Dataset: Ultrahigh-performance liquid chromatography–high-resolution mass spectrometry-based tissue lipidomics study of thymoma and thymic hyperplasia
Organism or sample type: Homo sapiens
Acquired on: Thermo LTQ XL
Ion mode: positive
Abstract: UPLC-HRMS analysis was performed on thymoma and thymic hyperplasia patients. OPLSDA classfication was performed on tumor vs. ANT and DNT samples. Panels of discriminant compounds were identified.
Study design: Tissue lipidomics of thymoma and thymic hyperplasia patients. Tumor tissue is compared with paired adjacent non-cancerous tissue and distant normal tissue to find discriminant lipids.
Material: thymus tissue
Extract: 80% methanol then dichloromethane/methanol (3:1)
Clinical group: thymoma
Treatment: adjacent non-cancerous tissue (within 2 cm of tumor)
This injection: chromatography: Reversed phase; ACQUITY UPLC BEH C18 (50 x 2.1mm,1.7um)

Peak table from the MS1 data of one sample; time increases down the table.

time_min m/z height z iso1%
15.07 853.652 7.8e3 - -
15.07 794.578 6.2e3 - -
15.09 837.679 8.8e4 1 45
15.09 885.661 5.7e4 1 48
15.09 667.669 2.7e4 1 54
15.09 203.927 1.3e4 - -
15.09 198.647 9.6e3 - -
15.09 604.600 9.5e3 1 59
15.09 896.708 9.0e3 1 52
15.09 701.569 7.9e3 1 58
15.09 565.563 7.0e3 - -
15.09 204.178 7.0e3 - -
15.09 831.823 6.8e3 - -
15.11 634.648 7.8e4 1 36
15.11 682.595 3.3e4 1 40
15.11 710.627 3.1e4 1 41
15.11 775.270 1.9e4 - -
15.11 953.647 1.2e4 1 41
15.11 779.793 6.8e3 - -
15.12 708.611 2.2e4 1 48
15.12 506.527 1.8e4 1 33
15.12 630.614 1.5e4 1 41
15.12 670.608 9.6e3 - -
15.14 941.796 3.0e4 - -
15.14 736.642 2.1e4 1 44
15.14 558.558 1.0e4 - -
15.14 1046.780 8.4e3 - -
15.14 198.651 7.1e3 - -
15.15 598.575 2.7e4 1 34
15.15 922.767 2.6e4 1 53
15.15 870.692 2.2e4 1 41
15.15 828.643 1.2e4 1 55
15.15 884.731 7.1e3 1 57
15.17 637.659 8.8e4 1 27
15.17 268.299 6.3e4 1 13
15.17 549.570 3.8e4 1 33
15.17 196.757 1.2e4 - -
15.17 852.644 7.0e3 - -
15.19 950.798 2.7e4 1 68
15.19 136.061 1.2e4 - -
15.19 100.111 1.0e4 - -
15.20 802.630 6.0e4 1 33
15.20 906.256 4.6e4 1 88
15.20 938.777 1.7e4 1 72
15.20 768.668 9.2e3 - -
15.22 559.554 2.9e4 1 34
15.22 794.684 2.8e4 1 44
15.22 822.715 2.0e4 1 46
15.22 910.746 1.4e4 1 69
15.24 976.814 1.5e4 1 72
15.24 578.596 7.7e3 - -
15.25 533.538 5.8e4 1 26
15.25 665.690 5.0e4 1 33
15.25 114.065 1.3e4 - -
15.25 831.717 1.3e4 - -
15.25 650.643 1.1e4 - -
15.25 848.730 6.7e3 1 60
15.27 700.250 7.6e3 - -
15.29 596.596 3.3e4 1 37
15.29 560.574 2.4e4 1 41
15.29 874.649 1.6e4 1 54
15.29 878.741 1.2e4 - -
15.29 716.587 6.9e3 - -
15.30 818.717 4.6e4 1 23
15.32 904.758 8.4e4 1 47
15.32 624.627 2.7e4 - -
15.32 831.701 1.2e4 1 36
15.32 196.757 1.0e4 - -
15.32 880.757 7.7e3 - -
15.34 958.804 7.2e4 1 51
15.34 856.713 3.3e4 1 51
15.34 715.584 1.4e4 - -
15.34 760.642 1.2e4 1 52
15.34 909.712 1.1e4 1 46
15.34 887.729 1.0e4 - -
15.34 823.656 9.1e3 1 73
15.35 930.773 6.7e4 1 57
15.35 906.773 5.7e4 1 51
15.35 830.716 5.2e4 - -
15.35 880.712 1.8e4 1 72
15.35 860.730 7.7e3 1 61
15.35 681.685 6.4e3 - -
15.37 636.627 3.7e4 1 35
15.37 804.681 9.0e3 1 54
15.37 122.096 7.7e3 - -
15.37 879.742 7.4e3 - -
15.39 960.819 4.9e4 1 56
15.39 662.642 9.4e3 1 42
15.39 818.587 8.6e3 1 50
15.39 909.791 7.2e3 - -
15.39 893.717 6.9e3 1 68
15.39 935.726 6.5e3 - -
15.40 137.045 4.4e4 - -
15.40 919.732 1.0e4 1 58
15.40 853.723 7.0e3 - -
15.40 668.652 6.8e3 1 41
15.42 670.632 4.6e4 1 37
15.42 918.800 1.7e4 1 19
15.42 101.644 9.6e3 - -
15.42 673.537 8.0e3 1 37
15.44 647.556 1.6e4 1 38
15.44 685.614 1.5e4 1 20
15.45 668.616 9.0e3 1 44
15.45 660.663 7.7e3 1 38
15.45 964.793 7.7e3 1 70
15.49 138.054 1.7e4 - -
15.50 886.747 4.3e4 1 51
15.50 684.611 4.0e4 - -
15.50 874.320 1.4e4 1 83
15.50 608.632 1.1e4 - -
15.50 273.493 8.3e3 - -
15.50 898.723 6.7e3 1 42
15.50 978.831 6.2e3 - -
15.52 912.762 4.4e4 1 58
15.52 1177.809 2.7e4 1 67
15.52 710.626 1.8e4 - -
15.52 872.707 1.7e4 1 51
15.52 151.061 8.7e3 - -
15.52 707.737 6.5e3 - -
15.54 940.793 5.8e4 1 54
15.54 968.824 9.7e3 1 74
15.54 846.691 9.4e3 - -
15.54 700.525 7.2e3 - -
15.55 764.673 1.6e4 1 50
15.57 736.642 2.1e4 1 44
15.57 833.841 1.4e4 1 45
15.59 437.344 1.4e4 - -
15.59 711.630 8.8e3 - -
15.60 843.729 6.5e4 1 55
15.60 695.700 2.1e4 1 36
15.60 980.274 1.1e4 1 80
15.62 788.673 1.6e4 1 55
15.62 966.809 1.1e4 1 94
15.62 936.812 9.7e3 - -
15.62 725.689 8.7e3 1 54
15.64 145.169 5.1e4 - -
15.64 906.773 5.0e4 1 57
15.64 158.081 6.9e3 - -
15.64 294.278 6.2e3 - -
15.65 934.804 6.3e4 - -
15.65 960.819 4.0e4 1 57
15.65 560.574 2.5e4 1 36
15.65 762.657 1.2e4 1 64
15.65 665.689 9.7e3 1 44
15.65 196.751 9.1e3 - -
15.65 824.731 8.6e3 1 63
15.65 268.299 8.2e3 - -
15.65 796.700 8.1e3 1 53
15.65 534.557 6.5e3 - -
15.67 830.660 2.0e4 1 43
15.67 881.757 6.1e3 - -
15.69 593.596 9.1e3 1 47
15.69 196.752 8.9e3 - -
15.69 698.627 7.6e3 1 50
15.70 814.688 1.1e4 - -
15.72 724.642 1.3e4 1 41
15.72 895.733 1.0e4 1 52
15.72 921.748 7.2e3 1 89
15.74 130.086 2.4e4 - -
15.74 864.762 1.7e4 1 63
15.74 862.746 1.4e4 - -
15.77 101.868 9.6e3 - -
15.77 836.731 7.1e3 1 61
15.77 850.294 6.1e3 - -
15.79 864.741 2.7e4 1 59
15.79 801.673 2.5e4 1 50
15.79 561.569 1.8e4 1 31
15.79 114.091 7.1e3 - -
15.81 752.555 9.8e3 1 47
15.81 970.840 8.8e3 1 71
15.81 863.750 8.8e3 - -
15.81 963.838 7.0e3 - -
15.81 850.747 6.6e3 - -
15.81 652.658 6.5e3 1 40
15.82 750.658 1.8e4 1 50
15.82 866.720 8.6e3 1 46
15.84 125.107 1.6e4 - -
15.84 196.755 8.8e3 - -
15.84 757.631 6.7e3 - -
15.86 892.736 3.3e4 1 52
15.86 920.766 2.2e4 1 65
15.86 948.338 2.0e4 1 67
15.86 776.673 1.1e4 - -
15.87 827.688 1.4e4 1 66
15.87 728.556 1.0e4 1 43
15.87 102.369 8.5e3 - -
15.87 890.753 7.8e3 - -
15.89 141.113 1.2e4 - -
15.89 1179.825 9.1e3 1 80
15.91 802.689 7.2e3 - -
15.91 218.138 7.0e3 - -
15.91 100.075 6.5e3 - -
15.92 712.643 4.9e4 1 36
15.92 144.101 2.0e4 - -
15.94 936.820 9.8e3 1 62
15.94 777.676 6.6e3 - -
15.96 738.659 6.0e4 1 35
15.96 117.138 5.3e4 - -
15.97 792.706 7.2e4 - -
15.97 833.699 1.8e4 - -
